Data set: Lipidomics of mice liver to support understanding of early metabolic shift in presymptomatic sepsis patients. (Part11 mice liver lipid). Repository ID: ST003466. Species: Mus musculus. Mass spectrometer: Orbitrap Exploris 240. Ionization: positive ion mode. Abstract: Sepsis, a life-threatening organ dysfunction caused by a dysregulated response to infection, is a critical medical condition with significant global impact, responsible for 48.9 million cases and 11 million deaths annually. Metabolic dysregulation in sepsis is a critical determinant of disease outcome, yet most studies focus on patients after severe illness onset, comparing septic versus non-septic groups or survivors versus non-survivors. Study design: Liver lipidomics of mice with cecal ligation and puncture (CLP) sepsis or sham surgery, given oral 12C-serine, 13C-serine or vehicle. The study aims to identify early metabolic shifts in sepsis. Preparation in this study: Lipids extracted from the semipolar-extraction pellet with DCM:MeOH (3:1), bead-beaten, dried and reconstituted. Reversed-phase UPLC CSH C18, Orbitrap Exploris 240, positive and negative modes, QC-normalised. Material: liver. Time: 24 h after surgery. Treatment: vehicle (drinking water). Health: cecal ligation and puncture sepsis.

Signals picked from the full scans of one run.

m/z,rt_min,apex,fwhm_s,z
1384.289,13.96,5.8e5,10,1
701.409,13.96,5.7e5,21,1
522.443,13.96,4.5e5,3,-
1382.290,13.96,4.1e5,38,-
745.549,13.96,2.0e5,5,-
716.437,13.96,1.9e5,18,-
614.484,13.96,1.8e5,14,-
1096.398,13.97,1.6e6,4,1
1237.178,13.97,1.2e6,4,1
1068.365,13.97,1.0e6,3,1
818.225,13.97,7.1e5,3,1
1240.175,13.97,6.8e5,3,1
1082.368,13.97,6.0e5,3,1
1081.362,13.97,4.2e5,3,-
1085.373,13.97,3.2e5,3,-
605.512,13.97,3.2e5,3,-
1265.205,13.97,2.7e5,2,-
982.293,13.97,2.4e5,3,-
686.202,13.97,2.2e5,14,-
999.289,13.97,2.2e5,3,-
938.304,13.97,1.8e5,3,-
344.228,13.97,1.6e5,129,-
1056.276,13.98,1.7e6,3,1
1113.340,13.98,5.5e5,3,1
833.607,13.98,2.3e5,3,-
828.649,13.98,1.8e5,3,-
728.495,13.98,1.8e5,8,-
1388.192,13.99,6.8e5,10,-
1112.339,13.99,3.9e5,3,-
1391.193,13.99,2.4e5,5,-
1322.324,13.99,2.4e5,5,1
543.340,13.99,1.7e5,11,-
860.326,14.01,1.3e6,4,1
631.527,14.02,8.9e5,4,1
626.572,14.02,5.8e5,4,1
647.502,14.02,4.4e5,4,1
1067.645,14.02,2.4e5,3,1
1204.239,14.03,8.8e5,4,1
1218.254,14.03,6.1e5,5,1
1140.733,14.03,4.2e5,3,1
1116.336,14.03,2.8e5,7,1
1080.236,14.03,2.8e5,4,1
1199.138,14.03,2.1e5,5,1
1079.237,14.03,2.0e5,5,-
676.588,14.03,1.9e5,3,-
681.541,14.03,1.9e5,3,-
668.621,14.03,1.9e5,6,-
1074.287,14.04,1.6e6,5,1
1130.349,14.04,1.1e6,5,1
1077.286,14.04,9.9e5,5,1
593.598,14.04,6.5e5,5,1
666.687,14.04,6.1e5,5,1
622.614,14.04,5.4e5,4,1
596.598,14.04,5.3e5,4,1
1102.317,14.04,4.0e5,5,1
618.580,14.04,3.3e5,4,1
644.596,14.04,3.0e5,4,-
1095.217,14.04,2.6e5,4,1
645.599,14.04,2.1e5,3,-
615.580,14.05,1.9e5,4,-
657.543,14.06,1.3e6,4,1
652.588,14.06,1.1e6,5,1
673.518,14.06,5.3e5,5,1
967.227,14.06,1.8e5,3,-
548.459,14.08,6.6e5,5,1
587.423,14.08,3.6e5,4,1
653.549,14.09,2.3e5,3,-
1161.282,14.09,2.1e5,5,-
1172.305,14.11,1.5e6,4,1
634.614,14.11,1.5e6,4,1
656.595,14.11,1.3e6,4,1
1144.272,14.11,6.4e5,4,1
707.703,14.11,4.8e5,4,1
648.629,14.11,4.2e5,5,1
1158.284,14.11,4.1e5,4,1
616.604,14.11,3.8e5,4,1
1162.284,14.11,2.8e5,5,1
670.611,14.11,2.6e5,4,1
672.569,14.11,2.3e5,3,-
1383.290,14.12,5.1e5,39,-
1206.302,14.12,4.2e5,3,1
590.587,14.12,3.5e5,4,1
681.687,14.12,2.5e5,4,1
1262.358,14.12,2.3e5,3,1
608.598,14.13,8.3e5,4,1
630.580,14.13,7.8e5,4,1
1025.339,14.13,1.9e5,3,-
820.663,14.14,5.9e5,4,1
1356.255,14.14,1.8e5,7,1
1232.273,14.15,1.9e6,4,1
798.682,14.15,4.6e5,5,1
1324.322,14.15,2.9e5,13,-
695.560,14.15,2.5e5,3,1
690.603,14.15,2.3e5,4,-
1283.367,14.15,2.0e5,3,-
1326.321,14.15,1.7e5,12,1
889.303,14.16,3.0e5,3,1
1224.300,14.16,3.0e5,7,1
1280.368,14.16,2.0e5,3,-
888.303,14.17,3.2e5,3,-
1281.368,14.17,2.7e5,4,-
368.425,14.18,2.4e5,7,-
816.300,14.19,8.1e5,3,1
1315.293,14.19,7.5e5,5,-
1067.645,14.19,5.7e5,3,-
684.203,14.19,3.9e5,41,-
765.522,14.19,2.5e5,4,-
848.515,14.19,2.3e5,22,-
682.486,14.19,2.3e5,15,-
1332.224,14.19,2.3e5,21,-
514.395,14.19,2.0e5,12,-
587.366,14.19,2.0e5,9,-
897.662,14.19,2.0e5,5,-
642.479,14.19,2.0e5,4,-
936.568,14.19,1.6e5,13,-
1316.293,14.20,1.2e6,3,1
1335.391,14.20,1.0e6,5,-
1296.564,14.20,8.8e5,3,-
1140.732,14.20,7.9e5,3,1
203.086,14.20,7.5e5,5,-
1321.379,14.20,6.4e5,4,-
1296.202,14.20,6.4e5,3,-
1294.564,14.20,6.4e5,3,-
1294.163,14.20,5.7e5,3,1
634.613,14.20,5.3e5,4,1
569.433,14.20,4.1e5,20,-
1260.322,14.20,4.1e5,3,1
752.562,14.20,3.3e5,3,-
625.237,14.20,3.2e5,31,1
922.769,14.20,3.0e5,7,-
227.451,14.20,2.8e5,3,-
359.029,14.20,2.5e5,3,-
646.473,14.20,2.1e5,10,-
758.259,14.20,2.1e5,3,-
602.448,14.20,2.1e5,25,-
716.521,14.20,2.0e5,12,-
285.010,14.20,1.9e5,3,-
476.306,14.20,1.9e5,9,-
346.010,14.20,1.7e5,6,-
905.669,14.22,7.0e5,5,1
624.236,14.22,4.1e5,46,-
899.652,14.22,3.7e5,3,-
1282.364,14.22,3.3e5,8,-
895.640,14.22,2.9e5,4,1
841.713,14.22,2.3e5,5,-
299.062,14.22,2.3e5,3,-
521.328,14.22,1.9e5,13,-
639.659,14.22,1.8e5,23,-
597.545,14.25,6.3e5,4,1
1232.040,14.25,5.7e5,3,1
681.497,14.25,5.4e5,3,1
755.501,14.25,3.3e5,3,-
978.833,14.25,1.7e5,10,-
656.619,14.26,1.9e6,4,1
687.514,14.26,9.9e5,3,1
670.635,14.26,6.2e5,4,1
341.305,14.26,6.1e5,4,-
313.274,14.26,4.4e5,3,-
749.484,14.26,4.4e5,4,1
269.226,14.26,3.4e5,4,-
677.486,14.26,3.2e5,3,1
817.472,14.26,2.7e5,3,-
704.507,14.26,2.2e5,5,-
1266.259,14.27,8.8e5,13,-
750.408,14.27,2.1e5,4,-
1242.081,14.28,1.1e6,3,1
1085.308,14.28,2.2e5,4,-
1176.305,14.28,1.7e5,10,-
1056.275,14.29,1.6e6,5,1
1268.098,14.29,6.7e5,3,1
682.635,14.29,6.4e5,4,1
1155.381,14.29,6.3e5,4,1
696.649,14.29,4.3e5,4,-
1112.338,14.29,3.5e5,4,1
576.535,14.29,2.4e5,20,-
722.666,14.29,2.0e5,3,-
1145.274,14.29,2.0e5,5,1
686.202,14.29,1.8e5,6,-
1122.239,14.29,1.7e5,12,-
1170.417,14.30,2.1e6,4,1
721.596,14.30,8.7e5,4,1
694.635,14.30,8.2e5,4,1
1142.383,14.30,7.7e5,4,1
708.650,14.30,6.3e5,4,-
716.641,14.30,3.4e5,4,-
950.801,14.30,2.8e5,15,1
605.550,14.30,2.7e5,5,-
1295.115,14.30,2.3e5,3,-
339.289,14.30,2.3e5,3,-
713.530,14.30,2.2e5,4,-
1141.366,14.30,1.9e5,3,-
955.759,14.30,1.9e5,6,-
687.534,14.31,1.8e6,4,1
897.664,14.31,1.7e5,12,-
772.624,14.32,1.7e6,4,1
765.522,14.32,1.3e6,4,1
786.639,14.32,1.1e6,4,1
1130.294,14.32,9.2e5,4,1
727.567,14.32,8.9e5,4,1
1188.359,14.32,4.2e5,4,1
1186.358,14.32,3.4e5,3,1
800.655,14.34,1.4e6,3,1
774.357,14.35,5.4e5,3,1
758.222,14.36,1.9e5,17,-
1265.355,14.36,1.7e5,9,-
1318.232,14.37,9.5e5,3,1
772.274,14.37,4.8e5,3,-
773.275,14.37,3.8e5,4,1
735.734,14.37,3.0e5,3,1
738.598,14.37,2.8e5,4,1
749.750,14.37,2.8e5,4,1
692.665,14.37,2.3e5,3,-
732.582,14.37,2.1e5,4,1
748.544,14.37,1.9e5,5,-
870.694,14.37,1.9e5,7,1
707.704,14.38,1.9e6,5,1
693.689,14.38,5.3e5,5,1
706.682,14.38,4.5e5,3,-
753.062,14.38,1.8e5,5,-
779.246,14.38,1.7e5,12,-
902.745,14.38,1.6e5,10,1
1292.218,14.39,6.0e5,3,1
1479.242,14.39,1.7e5,23,-
660.569,14.40,1.2e6,4,1
834.679,14.40,7.4e5,4,1
812.697,14.40,7.3e5,5,1
692.619,14.40,6.5e5,4,1
681.689,14.40,5.8e5,4,1
697.574,14.40,4.8e5,4,1
892.243,14.40,3.6e5,4,1
656.583,14.40,3.0e5,10,-
713.549,14.40,2.8e5,4,1
680.667,14.40,1.9e5,3,-
934.345,14.41,1.1e6,4,1
687.535,14.41,3.7e5,4,1
818.718,14.41,1.6e5,5,-
1263.355,14.42,2.5e5,5,1
1262.356,14.42,1.9e5,10,-
1267.262,14.43,1.1e6,15,1
1206.293,14.43,6.2e5,5,1
906.259,14.43,3.8e5,4,1
694.521,14.43,1.8e5,22,2
1396.410,14.45,2.0e6,4,1
1410.417,14.45,1.6e6,4,1
1056.275,14.45,1.1e6,5,1
1409.409,14.45,6.2e5,5,-
928.761,14.45,5.9e5,5,1
1369.604,14.45,4.5e5,3,1
1395.397,14.45,4.0e5,5,-
569.434,14.45,3.8e5,15,-
933.716,14.45,3.7e5,8,1
1271.258,14.45,3.7e5,14,1
1368.164,14.45,3.1e5,3,-
1372.600,14.45,2.9e5,3,-
949.689,14.45,2.5e5,7,1
359.028,14.45,2.2e5,3,-
1370.102,14.45,1.9e5,3,-
1420.275,14.45,1.7e5,17,-
224.956,14.45,1.7e5,25,-
1389.310,14.46,6.3e5,4,1
1370.207,14.46,5.1e5,3,-
1369.165,14.46,4.7e5,3,1
1372.205,14.46,2.5e5,3,-
1334.345,14.46,2.4e5,3,1
288.922,14.47,8.1e5,141,-
278.893,14.47,2.6e5,56,-
590.551,14.47,1.8e5,22,1
829.716,14.48,3.8e5,10,1
592.676,14.53,1.4e6,4,1
563.422,14.54,3.6e5,5,1
650.645,14.56,1.8e6,5,1
906.259,14.56,1.4e6,4,1
672.626,14.56,1.1e6,5,1
1322.321,14.56,5.9e5,7,1
723.734,14.56,5.1e5,4,1
962.321,14.56,2.7e5,3,1
659.559,14.56,2.5e5,3,1
213.164,14.57,1.7e6,3,1
1071.908,14.57,4.7e5,3,1
681.484,14.57,2.5e5,7,-
661.538,14.57,2.0e5,7,-
525.464,14.58,9.7e5,6,1
201.164,14.58,8.7e5,4,1
227.180,14.58,4.0e5,4,-
646.611,14.58,4.0e5,5,1
214.172,14.58,1.9e5,3,-
1230.405,14.59,6.4e5,4,1
1216.400,14.59,5.8e5,3,1
624.629,14.59,5.7e5,4,1
890.319,14.59,4.7e5,3,1
992.738,14.59,2.2e5,5,-
1356.319,14.59,2.0e5,7,1
524.459,14.60,1.6e6,8,-
1229.401,14.60,4.0e5,4,-
1474.339,14.60,1.6e5,26,-
1206.301,14.61,8.7e5,5,1
1260.375,14.61,1.9e5,3,1
1204.313,14.62,5.5e5,4,1
1262.366,14.62,4.1e5,5,1
662.646,14.62,3.3e5,5,1
684.627,14.62,3.2e5,5,1
550.475,14.62,2.6e5,3,1
709.718,14.66,1.2e6,4,1
618.619,14.66,1.1e6,4,1
674.585,14.66,5.4e5,4,1
696.707,14.66,1.6e5,3,-
1058.275,14.67,2.5e5,4,-
695.703,14.67,2.1e5,4,-
760.645,14.67,2.0e5,5,1
1498.464,14.68,1.9e6,3,1
1470.428,14.68,1.1e6,4,1
1484.435,14.68,7.6e5,4,1
1483.427,14.68,3.9e5,4,-
1463.331,14.68,3.9e5,4,1
1444.639,14.68,3.0e5,3,-
1417.277,14.68,2.9e5,17,1
1444.212,14.68,2.6e5,3,-
1443.166,14.68,2.6e5,3,1
1469.424,14.68,2.6e5,4,-
1408.365,14.68,2.0e5,3,-
1442.166,14.68,1.8e5,3,-
1446.637,14.68,1.7e5,3,-
1416.277,14.70,1.9e5,30,-
1144.347,14.73,1.3e6,3,1
909.716,14.74,4.1e5,7,1
967.263,14.74,2.0e5,3,1
1008.364,14.75,7.4e5,4,1
904.760,14.75,4.4e5,8,1
925.690,14.75,2.2e5,7,1
960.822,14.75,2.1e5,5,1
966.266,14.75,1.8e5,3,-
958.807,14.75,1.7e5,6,1
1272.128,14.77,1.8e6,3,1
607.566,14.77,1.1e6,4,1
684.650,14.77,9.3e5,3,1
670.634,14.77,8.2e5,4,1
930.775,14.77,5.2e5,7,1
935.731,14.77,4.9e5,7,1
341.305,14.77,4.3e5,3,1
715.545,14.77,4.3e5,4,1
951.705,14.77,2.9e5,7,1
986.838,14.77,2.4e5,5,1
705.518,14.77,2.2e5,5,-
625.577,14.77,2.1e5,3,1
846.293,14.77,1.9e5,5,-
847.293,14.77,1.9e5,4,-
706.523,14.77,1.7e5,3,-
732.541,14.77,1.7e5,5,-
848.291,14.77,1.6e5,4,-
698.666,14.78,4.1e5,3,1
694.634,14.79,2.0e5,4,1
836.676,14.79,1.6e5,9,-
668.619,14.80,2.0e5,6,1
673.575,14.81,2.3e5,5,1
1304.422,14.83,4.3e5,3,1
786.660,14.83,4.1e5,5,1
1210.291,14.83,2.7e5,5,-
908.790,14.83,2.3e5,7,1
807.589,14.83,2.2e5,5,1
791.618,14.83,2.2e5,5,1
638.646,14.83,2.0e5,4,1
1368.182,14.83,1.9e5,3,-
842.723,14.83,1.7e5,4,1
1319.456,14.84,1.6e6,3,1
1318.455,14.84,1.2e6,4,-
802.388,14.84,3.7e5,4,1
1291.418,14.84,3.6e5,4,1
1303.419,14.84,3.3e5,3,-
1369.184,14.84,2.7e5,3,1
1290.418,14.84,2.6e5,4,-
1326.321,14.84,2.1e5,5,-
1283.325,14.84,1.9e5,5,1
676.661,14.85,1.6e5,3,1
269.226,14.87,3.8e5,4,-
1458.231,14.87,3.4e5,11,1
1279.333,14.88,3.3e5,3,1
1278.332,14.88,2.6e5,3,-
980.278,14.89,8.4e5,4,1
684.614,14.89,2.7e5,18,1
862.693,14.89,1.7e5,9,-
723.734,14.90,2.1e6,4,1
632.634,14.90,1.8e6,4,1
688.600,14.90,8.6e5,4,1
709.719,14.90,3.4e5,4,1
964.338,14.92,2.7e5,4,1
833.604,14.92,1.7e5,4,1
800.716,14.93,4.8e5,21,1
732.617,14.94,9.2e5,6,1
1308.216,14.94,7.1e5,5,1
753.546,14.94,4.1e5,8,1
786.700,14.94,3.9e5,8,1
1365.279,14.94,3.4e5,5,1
757.648,14.94,3.2e5,7,-
760.644,14.94,2.0e5,6,1
1364.279,14.95,2.4e5,5,-
1146.327,14.96,1.9e5,4,1
833.581,14.97,5.0e5,3,-
1398.266,14.97,2.2e5,17,1
1219.366,14.99,8.7e5,4,1
1218.366,14.99,6.9e5,4,-
